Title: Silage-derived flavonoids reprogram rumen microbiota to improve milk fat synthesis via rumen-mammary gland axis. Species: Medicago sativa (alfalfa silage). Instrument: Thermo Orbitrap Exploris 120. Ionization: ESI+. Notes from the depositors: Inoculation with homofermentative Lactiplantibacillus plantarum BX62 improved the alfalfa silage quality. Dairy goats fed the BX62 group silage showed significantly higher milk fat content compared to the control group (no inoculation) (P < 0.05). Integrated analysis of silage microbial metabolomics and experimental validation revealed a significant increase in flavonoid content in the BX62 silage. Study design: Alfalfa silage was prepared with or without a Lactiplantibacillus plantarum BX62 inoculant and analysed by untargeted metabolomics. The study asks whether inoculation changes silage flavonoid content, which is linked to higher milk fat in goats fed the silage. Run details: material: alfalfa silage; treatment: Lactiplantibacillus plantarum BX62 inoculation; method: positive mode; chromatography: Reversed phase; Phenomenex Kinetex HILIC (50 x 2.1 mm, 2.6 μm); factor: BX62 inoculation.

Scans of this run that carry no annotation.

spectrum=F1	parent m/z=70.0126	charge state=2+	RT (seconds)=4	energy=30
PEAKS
  40.494 / 4
  42.034 / 43
  49.499 / 29
  56.965 / 96
  58.505 / 93
  61.007 / 10
  65.512 / 3
  67.510 / 100
  70.013 / 65
  74.518 / 4
  76.515 / 13
  78.520 / 3
  79.018 / 90
  86.026 / 5
  87.525 / 4
  88.023 / 9

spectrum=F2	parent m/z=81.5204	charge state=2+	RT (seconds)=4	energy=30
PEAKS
  41.039 / 12
  42.034 / 24
  49.499 / 18
  53.039 / 16
  56.965 / 51
  58.505 / 51
  61.007 / 13
  67.510 / 50
  70.013 / 78
  76.515 / 5
  79.018 / 100
  79.054 / 6
  86.026 / 4
  88.023 / 11

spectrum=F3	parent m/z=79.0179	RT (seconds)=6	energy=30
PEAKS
  42.034 / 2
  43.054 / 1
  49.499 / 1
  56.965 / 5
  58.505 / 5
  61.007 / 1
  61.011 / 5
  62.018 / 1
  63.998 / 7
  67.510 / 5
  70.013 / 8
  76.018 / 1
  79.021 / 100

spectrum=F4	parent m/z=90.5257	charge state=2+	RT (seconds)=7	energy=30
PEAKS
  42.034 / 19
  44.049 / 34
  56.965 / 17
  58.505 / 9
  61.007 / 9
  67.510 / 9
  70.013 / 48
  72.937 / 36
  77.999 / 38
  78.999 / 21
  79.018 / 61
  87.004 / 44
  88.004 / 100
  89.002 / 8
  97.009 / 12
  113.964 / 12
  115.964 / 12
  133.974 / 8

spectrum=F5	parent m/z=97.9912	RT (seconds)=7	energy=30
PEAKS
  56.965 / 100
  69.033 / 3

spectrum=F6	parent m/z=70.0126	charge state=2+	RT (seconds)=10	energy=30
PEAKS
  40.494 / 4
  42.034 / 39
  49.499 / 26
  56.965 / 89
  58.505 / 86
  61.007 / 8
  67.510 / 100
  70.013 / 62
  74.518 / 5
  76.515 / 11
  79.018 / 89
  86.026 / 4
  87.525 / 4
  88.023 / 9

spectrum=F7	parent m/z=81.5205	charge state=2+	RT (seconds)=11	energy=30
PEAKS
  41.039 / 11
  42.034 / 22
  49.499 / 16
  53.039 / 16
  56.965 / 49
  58.505 / 48
  61.007 / 11
  67.510 / 48
  70.013 / 74
  76.515 / 6
  77.020 / 3
  79.018 / 100
  79.054 / 6
  86.026 / 5
  88.023 / 11
  99.033 / 4

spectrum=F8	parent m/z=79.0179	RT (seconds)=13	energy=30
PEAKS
  42.034 / 2
  43.054 / 1
  49.499 / 2
  56.965 / 5
  58.505 / 5
  61.007 / 1
  61.011 / 4
  62.018 / 1
  63.998 / 6
  67.510 / 5
  70.013 / 8
  79.021 / 100

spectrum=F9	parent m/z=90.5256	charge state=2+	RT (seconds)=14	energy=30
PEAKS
  42.034 / 26
  44.050 / 57
  56.965 / 25
  58.505 / 16
  61.007 / 12
  67.510 / 16
  70.013 / 71
  72.081 / 13
  72.937 / 53
  77.999 / 49
  78.999 / 21
  79.018 / 95
  87.004 / 64
  88.004 / 100
  89.002 / 9
  97.009 / 14
  113.964 / 18
  115.964 / 14

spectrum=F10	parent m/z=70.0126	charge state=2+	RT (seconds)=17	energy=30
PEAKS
  40.494 / 5
  42.034 / 40
  49.499 / 26
  56.965 / 96
  58.505 / 87
  61.007 / 8
  65.512 / 4
  67.510 / 100
  70.013 / 59
  74.518 / 4
  76.515 / 11
  79.018 / 85
  86.026 / 4
  87.526 / 4
  88.023 / 9

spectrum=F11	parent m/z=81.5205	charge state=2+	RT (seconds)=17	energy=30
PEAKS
  41.039 / 9
  42.034 / 17
  49.499 / 8
  53.039 / 14
  56.965 / 38
  58.505 / 43
  61.007 / 4
  67.510 / 62
  70.013 / 66
  71.029 / 3
  76.515 / 8
  77.020 / 4
  79.018 / 100
  79.054 / 5
  86.026 / 6
  88.023 / 12
  99.034 / 4

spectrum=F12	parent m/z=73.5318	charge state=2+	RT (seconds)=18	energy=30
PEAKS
  50.516 / 6
  59.521 / 4
  62.024 / 73
  62.524 / 7
  71.029 / 100
  71.530 / 10
  82.014 / 4
  82.537 / 4

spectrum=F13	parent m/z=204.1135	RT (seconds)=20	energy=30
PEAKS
  101.008 / 100
  102.009 / 34
  103.006 / 18
  119.019 / 98
  120.020 / 35
  121.016 / 21
  137.029 / 5
  143.019 / 11
  143.055 / 11
  144.020 / 6
  144.057 / 5
  161.030 / 40
  161.066 / 39
  162.031 / 20
  162.067 / 21
  163.027 / 9
  163.062 / 7
  179.040 / 8

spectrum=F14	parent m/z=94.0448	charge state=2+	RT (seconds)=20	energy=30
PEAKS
  53.019 / 8
  62.024 / 86
  62.524 / 10
  63.023 / 4
  67.022 / 3
  71.029 / 100
  71.530 / 14
  72.028 / 4
  73.532 / 37
  74.033 / 5
  82.014 / 9
  82.537 / 49
  83.038 / 8

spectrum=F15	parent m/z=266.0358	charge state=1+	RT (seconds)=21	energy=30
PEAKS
  225.009 / 35
  226.010 / 5
  243.020 / 100
  244.021 / 13
  261.030 / 83
  262.032 / 11

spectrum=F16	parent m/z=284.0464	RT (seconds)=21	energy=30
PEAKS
  112.896 / 23
  219.020 / 3
  225.009 / 13
  243.020 / 73
  247.913 / 3
  261.031 / 100
  262.029 / 3

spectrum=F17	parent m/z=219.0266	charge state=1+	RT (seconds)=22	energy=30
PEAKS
  94.930 / 100
  98.975 / 20
  101.008 / 20
  113.008 / 8
  119.019 / 14
  128.038 / 6
  131.018 / 6
  143.019 / 32
  146.013 / 6
  146.048 / 6
  158.997 / 6
  159.014 / 42
  161.030 / 11
  164.023 / 6
  172.027 / 8
  174.007 / 6
  177.025 / 22
  190.039 / 9

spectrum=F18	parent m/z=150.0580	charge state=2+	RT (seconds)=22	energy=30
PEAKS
  57.034 / 27
  81.033 / 27
  82.014 / 27
  86.036 / 24
  90.529 / 25
  100.025 / 32
  104.526 / 45
  109.028 / 23
  111.534 / 25
  113.532 / 96
  120.539 / 86
  122.537 / 45
  123.017 / 27
  124.025 / 23
  129.545 / 100
  130.046 / 28
  138.550 / 25
  141.027 / 28

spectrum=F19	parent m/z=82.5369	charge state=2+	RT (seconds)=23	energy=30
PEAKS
  40.987 / 23
  42.034 / 6
  56.965 / 9
  58.505 / 9
  62.024 / 60
  62.524 / 5
  65.521 / 6
  67.510 / 5
  70.013 / 11
  71.029 / 100
  71.530 / 10
  72.028 / 4
  73.532 / 12
  79.018 / 11
  79.537 / 4
  80.034 / 4
  82.537 / 19
  100.024 / 24

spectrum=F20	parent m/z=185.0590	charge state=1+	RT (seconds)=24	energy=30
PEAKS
  82.998 / 3
  98.975 / 3
  100.112 / 6
  101.008 / 16
  102.009 / 4
  119.019 / 12
  120.020 / 3
  124.024 / 5
  142.035 / 6
  161.029 / 4
  169.034 / 3
  185.059 / 100

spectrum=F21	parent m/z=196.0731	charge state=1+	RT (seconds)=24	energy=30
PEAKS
  114.128 / 1
  196.073 / 100

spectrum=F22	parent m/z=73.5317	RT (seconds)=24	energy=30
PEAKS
  50.516 / 6
  56.058 / 8
  59.521 / 7
  62.024 / 53
  62.524 / 5
  71.029 / 100
  71.530 / 10

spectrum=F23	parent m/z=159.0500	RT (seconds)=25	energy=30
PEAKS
  98.975 / 35
  101.008 / 30
  119.019 / 20
  141.040 / 16
  159.050 / 100

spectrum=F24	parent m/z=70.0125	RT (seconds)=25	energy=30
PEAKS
  41.039 / 33
  42.034 / 52
  49.499 / 45
  56.965 / 100
  58.505 / 88
  61.007 / 12
  67.510 / 55
  70.013 / 56

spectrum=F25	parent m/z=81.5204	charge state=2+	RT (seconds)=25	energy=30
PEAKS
  42.034 / 28
  49.499 / 19
  53.039 / 13
  56.965 / 62
  58.505 / 60
  61.007 / 14
  62.024 / 7
  65.521 / 7
  67.510 / 58
  70.013 / 86
  71.029 / 14
  76.515 / 6
  77.020 / 5
  79.018 / 100
  79.537 / 5
  86.026 / 7
  88.023 / 10
  100.024 / 7

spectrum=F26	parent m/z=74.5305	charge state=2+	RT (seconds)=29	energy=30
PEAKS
  50.516 / 6
  59.521 / 6
  62.024 / 60
  62.524 / 12
  63.023 / 13
  71.029 / 100
  71.530 / 23
  72.028 / 22
  82.014 / 4
  82.537 / 3

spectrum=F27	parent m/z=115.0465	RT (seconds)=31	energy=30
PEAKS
  56.965 / 3
  70.065 / 100

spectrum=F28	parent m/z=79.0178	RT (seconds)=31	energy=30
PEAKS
  40.494 / 7
  42.034 / 35
  49.499 / 30
  56.965 / 75
  58.007 / 4
  58.505 / 55
  61.007 / 20
  61.011 / 6
  63.998 / 10
  64.505 / 6
  67.012 / 9
  67.510 / 43
  70.013 / 95
  73.510 / 5
  76.017 / 11
  76.515 / 6
  79.017 / 46
  79.021 / 100

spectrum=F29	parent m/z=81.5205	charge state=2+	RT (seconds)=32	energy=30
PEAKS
  42.034 / 23
  49.499 / 23
  56.965 / 51
  58.505 / 72
  61.007 / 13
  67.510 / 45
  70.013 / 100
  71.029 / 4
  76.515 / 3
  79.018 / 96
  88.023 / 9

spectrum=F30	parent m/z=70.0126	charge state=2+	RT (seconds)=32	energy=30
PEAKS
  41.039 / 5
  42.034 / 37
  49.499 / 36
  56.965 / 80
  58.505 / 100
  61.007 / 8
  67.510 / 68
  70.013 / 59
  76.515 / 7
  79.018 / 65
  88.023 / 7

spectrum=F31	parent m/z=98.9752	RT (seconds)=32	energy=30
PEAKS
  55.054 / 4
  56.965 / 100
  98.975 / 45

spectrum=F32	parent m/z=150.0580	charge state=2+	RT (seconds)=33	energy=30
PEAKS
  56.049 / 44
  56.965 / 3
  61.011 / 11
  74.060 / 3
  79.054 / 16
  87.026 / 3
  93.070 / 13
  102.055 / 16
  103.054 / 100
  104.052 / 76
  107.049 / 52
  108.052 / 8
  121.065 / 14
  131.049 / 34
  132.053 / 10
  133.032 / 62
  138.540 / 4
  150.058 / 31

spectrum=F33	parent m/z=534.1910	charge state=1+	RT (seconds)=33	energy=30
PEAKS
  178.054 / 10
  204.033 / 30
  222.044 / 31
  351.102 / 4
  369.112 / 100
  370.116 / 12

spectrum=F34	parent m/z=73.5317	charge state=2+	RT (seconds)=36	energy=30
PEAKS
  50.516 / 4
  59.521 / 6
  62.024 / 40
  62.524 / 4
  71.029 / 100
  71.530 / 10
  73.532 / 3
  78.037 / 5
  82.537 / 6
  91.045 / 4

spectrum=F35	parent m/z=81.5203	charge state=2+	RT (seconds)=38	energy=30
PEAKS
  40.494 / 4
  41.039 / 6
  42.034 / 27
  49.499 / 20
  53.039 / 10
  56.965 / 59
  58.505 / 59
  61.007 / 13
  67.510 / 55
  70.013 / 88
  71.029 / 5
  76.515 / 6
  77.020 / 4
  79.018 / 100
  86.026 / 5
  88.023 / 9
  90.028 / 4
  99.033 / 4

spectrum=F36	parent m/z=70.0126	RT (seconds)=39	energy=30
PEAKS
  40.494 / 6
  41.039 / 9
  42.034 / 44
  49.499 / 35
  56.965 / 100
  58.505 / 90
  61.007 / 9
  67.510 / 82
  70.013 / 55

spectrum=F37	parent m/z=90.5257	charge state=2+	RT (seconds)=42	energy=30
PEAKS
  42.034 / 9
  44.050 / 100
  49.499 / 4
  56.965 / 12
  58.505 / 6
  61.007 / 9
  67.510 / 6
  70.013 / 34
  77.999 / 13
  78.999 / 5
  79.018 / 36
  87.004 / 13
  88.004 / 18
  88.023 / 4
  97.991 / 4
  113.964 / 5

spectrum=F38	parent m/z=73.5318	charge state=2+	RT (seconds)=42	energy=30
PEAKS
  50.516 / 4
  56.050 / 5
  59.521 / 5
  62.024 / 42
  62.524 / 4
  71.029 / 100
  71.530 / 9
  78.037 / 4
  80.034 / 4
  82.537 / 5

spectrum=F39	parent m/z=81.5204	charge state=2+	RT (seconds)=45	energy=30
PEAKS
  41.039 / 7
  42.034 / 19
  49.499 / 15
  53.039 / 9
  56.965 / 43
  58.505 / 59
  61.007 / 8
  67.510 / 51
  70.013 / 74
  76.515 / 6
  79.018 / 100
  79.520 / 3
  86.026 / 5
  88.023 / 10

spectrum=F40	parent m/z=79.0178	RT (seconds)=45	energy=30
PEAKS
  42.034 / 4
  43.054 / 1
  49.499 / 3
  52.031 / 1
  55.018 / 1
  56.965 / 9
  58.505 / 7
  61.007 / 2
  61.011 / 5
  62.019 / 1
  63.998 / 7
  67.012 / 1
  67.510 / 8
  70.013 / 12
  76.017 / 1
  76.515 / 1
  79.021 / 100

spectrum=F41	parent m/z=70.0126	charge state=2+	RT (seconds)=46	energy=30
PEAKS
  41.039 / 9
  42.034 / 32
  49.499 / 15
  56.965 / 72
  58.505 / 82
  61.007 / 4
  67.510 / 100
  70.013 / 54
  74.518 / 5
  76.515 / 12
  79.018 / 78
  86.026 / 4
  87.525 / 3
  88.023 / 9
  99.033 / 3

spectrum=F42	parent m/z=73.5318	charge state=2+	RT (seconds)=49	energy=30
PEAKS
  50.516 / 3
  56.050 / 7
  59.521 / 5
  62.024 / 35
  62.524 / 3
  71.029 / 100
  71.530 / 10
  78.037 / 4
  80.034 / 4
  82.537 / 5

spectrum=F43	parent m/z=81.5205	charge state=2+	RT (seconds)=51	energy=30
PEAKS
  41.039 / 12
  42.034 / 20
  49.499 / 12
  53.039 / 11
  56.965 / 41
  58.505 / 56
  61.007 / 7
  67.510 / 53
  70.013 / 74
  76.515 / 6
  79.018 / 100
  79.054 / 8
  79.520 / 4
  86.026 / 4
  88.023 / 12

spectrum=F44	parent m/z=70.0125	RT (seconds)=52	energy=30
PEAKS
  41.039 / 10
  42.034 / 30
  49.499 / 14
  56.965 / 70
  58.505 / 73
  61.007 / 3
  67.510 / 100
  70.013 / 41

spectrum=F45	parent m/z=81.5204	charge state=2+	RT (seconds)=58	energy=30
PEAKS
  40.494 / 4
  41.039 / 15
  42.034 / 28
  49.499 / 22
  53.039 / 19
  56.965 / 56
  58.505 / 53
  61.007 / 15
  67.510 / 46
  70.013 / 83
  76.515 / 6
  79.018 / 100
  79.054 / 10
  79.520 / 4
  88.023 / 11

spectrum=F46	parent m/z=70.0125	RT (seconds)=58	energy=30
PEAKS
  41.039 / 9
  42.034 / 28
  49.499 / 11
  56.965 / 70
  58.505 / 71
  67.510 / 100
  70.013 / 39

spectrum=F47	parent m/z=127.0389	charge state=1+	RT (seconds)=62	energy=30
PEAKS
  81.033 / 1
  82.065 / 1
  84.081 / 1
  109.029 / 1
  127.039 / 100

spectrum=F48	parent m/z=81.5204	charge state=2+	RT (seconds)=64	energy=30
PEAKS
  41.039 / 13
  42.034 / 23
  49.499 / 17
  53.039 / 20
  56.965 / 52
  58.505 / 51
  61.007 / 11
  67.510 / 50
  70.013 / 73
  76.515 / 6
  77.020 / 3
  79.018 / 100
  79.054 / 7
  79.520 / 3
  86.026 / 4
  88.023 / 11

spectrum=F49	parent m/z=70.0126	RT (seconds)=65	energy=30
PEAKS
  41.039 / 7
  42.034 / 28
  49.499 / 11
  56.965 / 69
  58.505 / 70
  67.510 / 100
  70.013 / 36

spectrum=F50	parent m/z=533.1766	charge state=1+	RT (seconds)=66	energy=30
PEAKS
  78.932 / 5
  105.034 / 5
  146.061 / 13
  188.071 / 100
  189.074 / 7
  205.097 / 34
  234.095 / 6

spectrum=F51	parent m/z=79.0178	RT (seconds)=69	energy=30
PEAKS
  41.039 / 1
  42.034 / 2
  43.054 / 1
  49.499 / 2
  52.031 / 1
  55.018 / 1
  56.965 / 5
  58.505 / 5
  61.007 / 1
  61.011 / 5
  62.019 / 1
  63.998 / 7
  67.510 / 5
  70.013 / 8
  79.021 / 100

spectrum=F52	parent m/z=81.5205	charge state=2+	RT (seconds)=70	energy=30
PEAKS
  41.039 / 15
  42.034 / 22
  49.499 / 19
  53.039 / 20
  56.965 / 49
  58.505 / 51
  61.007 / 13
  67.510 / 42
  70.013 / 74
  76.515 / 5
  77.020 / 3
  79.018 / 100
  79.054 / 6
  79.520 / 4
  86.026 / 4
  88.023 / 12

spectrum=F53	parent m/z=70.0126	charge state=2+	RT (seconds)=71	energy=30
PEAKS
  40.494 / 4
  41.039 / 11
  42.034 / 43
  49.499 / 28
  56.965 / 93
  58.505 / 89
  61.007 / 9
  67.510 / 100
  70.013 / 61
  74.518 / 5
  76.515 / 13
  78.520 / 3
  79.018 / 82
  86.026 / 4
  87.525 / 4
  88.023 / 9

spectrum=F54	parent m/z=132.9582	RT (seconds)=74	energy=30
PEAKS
  70.065 / 4
  74.024 / 4
  86.096 / 100
  87.100 / 8
  90.948 / 3
  116.071 / 4
  132.958 / 20

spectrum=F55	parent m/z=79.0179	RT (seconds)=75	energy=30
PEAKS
  41.039 / 1
  42.034 / 3
  43.054 / 1
  49.499 / 2
  52.031 / 1
  55.018 / 1
  56.965 / 5
  58.505 / 5
  61.007 / 1
  61.011 / 5
  62.018 / 1
  63.998 / 7
  67.510 / 6
  70.013 / 8
  79.021 / 100

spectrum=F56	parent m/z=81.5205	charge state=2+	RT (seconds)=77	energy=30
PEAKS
  41.039 / 11
  42.034 / 17
  49.499 / 7
  53.039 / 18
  56.965 / 38
  58.505 / 41
  61.007 / 5
  67.510 / 57
  70.013 / 62
  76.515 / 8
  77.020 / 4
  79.018 / 100
  79.054 / 6
  79.520 / 3
  86.026 / 5
  88.023 / 10
  90.028 / 3
  99.033 / 4

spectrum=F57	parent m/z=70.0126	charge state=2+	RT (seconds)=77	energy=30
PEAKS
  41.039 / 6
  42.034 / 28
  49.499 / 10
  56.965 / 65
  58.505 / 68
  61.007 / 3
  67.510 / 100
  70.013 / 47
  74.518 / 7
  76.515 / 12
  78.520 / 3
  79.018 / 74
  86.026 / 5
  87.525 / 3
  88.023 / 9

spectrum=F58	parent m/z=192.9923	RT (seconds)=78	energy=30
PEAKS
  102.997 / 15
  121.008 / 100
  132.044 / 4
  132.958 / 4
  139.018 / 44
  148.972 / 4
  174.983 / 3
  175.018 / 4
  192.993 / 58

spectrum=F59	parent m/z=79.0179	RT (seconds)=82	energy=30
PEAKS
  42.034 / 2
  43.054 / 1
  49.499 / 1
  52.031 / 1
  56.965 / 5
  58.505 / 5
  61.007 / 1
  61.011 / 5
  62.018 / 1
  63.998 / 7
  67.510 / 5
  70.013 / 7
  76.515 / 1
  79.021 / 100

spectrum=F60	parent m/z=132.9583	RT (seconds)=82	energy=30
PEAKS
  70.065 / 4
  74.024 / 4
  86.096 / 100
  87.100 / 7
  90.948 / 4
  116.071 / 4
  132.958 / 25
